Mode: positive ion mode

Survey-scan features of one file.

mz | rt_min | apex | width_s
686.653 | 16.29 | 2.3e1 | 6
526.425 | 16.29 | 1.5e1 | 6
545.467 | 16.29 | 1.3e1 | 5
596.606 | 16.30 | 4.2e1 | 4
184.990 | 16.30 | 3.3e1 | 4
508.487 | 16.30 | 3.0e1 | 7
522.502 | 16.30 | 3.0e1 | 10
524.512 | 16.31 | 4.3e1 | 7
509.483 | 16.31 | 2.0e1 | 4
496.495 | 16.31 | 1.9e1 | 3
517.444 | 16.31 | 1.3e1 | 3
100.960 | 16.31 | 5.1e0 | 3
609.609 | 16.32 | 3.4e1 | 4
605.592 | 16.32 | 2.7e1 | 3
601.549 | 16.32 | 2.6e1 | 4
635.633 | 16.32 | 2.4e1 | 4
495.462 | 16.32 | 1.7e1 | 3
170.101 | 16.32 | 1.5e1 | 7
157.085 | 16.32 | 1.4e1 | 6
715.207 | 16.32 | 1.2e1 | 5
664.660 | 16.33 | 4.7e1 | 3
636.635 | 16.33 | 4.6e1 | 6
579.555 | 16.33 | 3.4e1 | 8
539.526 | 16.33 | 2.9e1 | 4
589.541 | 16.33 | 2.6e1 | 12
243.890 | 16.34 | 2.9e1 | 9
537.520 | 16.34 | 2.6e1 | 9
702.684 | 16.34 | 2.5e1 | 6
520.487 | 16.34 | 2.4e1 | 9
674.666 | 16.34 | 2.3e1 | 4
677.690 | 16.34 | 1.8e1 | 6
523.497 | 16.34 | 1.2e1 | 3
655.614 | 16.34 | 1.1e1 | 5
719.728 | 16.34 | 1.1e1 | 3
769.753 | 16.34 | 7.1e0 | 5
102.127 | 16.35 | 3.3e1 | 6
136.024 | 16.35 | 2.8e1 | 11
690.680 | 16.35 | 2.7e1 | 4
623.624 | 16.35 | 2.5e1 | 4
692.682 | 16.35 | 2.5e1 | 5
